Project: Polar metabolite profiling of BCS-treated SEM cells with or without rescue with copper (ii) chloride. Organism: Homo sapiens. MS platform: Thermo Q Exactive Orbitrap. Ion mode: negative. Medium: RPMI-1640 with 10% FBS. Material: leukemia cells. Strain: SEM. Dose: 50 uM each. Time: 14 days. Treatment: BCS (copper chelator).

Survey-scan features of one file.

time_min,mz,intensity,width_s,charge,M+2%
10.89,193.992,2.5e5,15,-,-
10.89,123.045,1.8e5,23,-,-
10.89,201.041,1.6e5,11,-,-
10.89,389.074,1.6e5,35,-,-
10.89,198.954,1.6e5,12,-,-
10.89,258.921,1.4e5,11,-,-
10.89,303.036,1.4e5,13,-,-
10.89,139.040,1.4e5,12,-,-
10.89,241.036,1.2e5,15,-,-
10.89,246.968,1.2e5,8,-,-
10.91,305.051,4.0e5,13,-,-
10.91,409.099,3.2e5,9,1,-
10.91,351.057,1.1e5,10,-,-
10.92,88.988,4.6e5,15,-,-
10.92,211.025,3.0e5,11,-,-
10.92,387.058,2.0e5,29,-,-
10.92,167.035,2.0e5,12,-,-
10.92,361.019,1.7e5,9,-,-
10.92,315.036,1.5e5,21,-,-
10.92,274.057,1.3e5,11,-,-
10.92,393.067,1.2e5,15,1,-
10.94,217.035,1.5e6,15,1,-
10.94,161.009,1.1e6,11,-,-
10.94,149.009,1.1e6,12,-,-
10.94,119.035,4.1e5,17,-,-
10.94,135.023,2.1e5,12,-,-
10.94,203.020,1.4e5,12,-,-
10.94,142.999,1.4e5,11,-,-
10.96,326.974,2.1e5,9,-,-
10.97,289.033,1.6e6,15,1,-
10.97,377.015,6.5e5,9,1,-
10.97,349.022,4.9e5,11,1,-
10.97,401.017,4.3e5,6,1,-
10.97,380.053,1.8e5,24,-,-
10.97,201.004,1.8e5,8,-,-
10.97,348.026,1.7e5,9,-,-
10.97,259.057,1.6e5,9,-,-
10.97,197.009,1.4e5,12,-,-
10.97,328.938,1.1e5,9,-,-
10.97,305.063,1.1e5,12,-,-
10.97,153.092,1.1e5,6,-,-
10.99,392.016,6.1e5,13,-,-
10.99,519.037,1.4e5,7,-,-
10.99,400.021,1.1e5,9,-,-
10.99,135.024,5.2e5,8,-,-
10.99,407.028,4.8e5,21,-,-
10.99,497.055,3.9e5,9,1,-
10.99,193.036,2.9e5,17,-,-
10.99,139.004,1.8e5,17,-,-
10.99,309.992,1.6e5,11,-,-
10.99,474.974,1.4e5,6,-,-
10.99,390.955,1.4e5,10,-,-
10.99,406.032,1.2e5,19,-,-
10.99,150.002,1.2e5,20,-,-
10.99,168.082,1.2e5,16,-,-
10.99,280.983,1.1e5,59,-,-
10.99,155.108,1.1e5,18,-,-
10.99,445.005,1.0e5,8,-,-
11.01,365.017,2.2e5,10,-,-
11.02,437.019,1.6e6,7,1,5
11.02,379.033,6.6e5,13,1,-
11.02,459.001,5.6e5,8,1,-
11.02,157.012,4.7e5,12,-,-
11.02,307.048,3.1e5,9,-,-
11.02,602.988,3.0e5,16,1,-
11.02,239.004,2.7e5,19,-,-
11.02,463.053,1.8e5,8,-,-
11.02,164.056,1.6e5,15,-,-
11.02,480.982,1.2e5,8,-,-
11.02,93.001,1.1e5,97,-,-
11.04,452.991,1.9e5,6,-,-
11.04,415.037,1.0e6,10,1,-
11.04,228.997,8.2e5,12,-,-
11.04,88.988,6.1e5,6,-,-
11.04,223.029,3.2e5,51,-,-
11.04,378.037,2.3e5,10,-,-
11.04,362.993,2.3e5,93,-,-
11.04,527.066,1.8e5,13,-,-
11.04,127.077,1.3e5,460,-,-
11.04,110.991,1.3e5,21,-,-
11.06,310.989,4.3e5,16,1,-
11.07,199.025,3.2e5,13,-,-
11.07,272.041,2.1e5,17,-,-
11.07,350.042,1.8e5,18,-,-
11.07,216.951,1.3e5,9,-,-
11.07,188.982,1.2e5,12,-,-
11.07,522.864,1.0e5,12,-,-
11.09,456.993,6.8e5,11,1,-
11.09,351.038,6.4e5,18,1,-
11.09,311.062,2.8e5,22,1,-
11.09,279.053,2.5e5,12,-,-
11.09,423.082,2.3e5,12,-,-
11.09,423.069,2.1e5,9,-,-
11.09,395.021,1.6e5,14,-,-
11.09,481.046,1.1e5,10,-,-
11.09,735.983,6.4e5,10,1,20
11.09,262.952,6.3e5,18,-,-
11.09,134.988,3.5e5,10,-,-
11.09,135.073,2.6e5,6,-,-
11.09,757.969,1.9e5,9,-,-
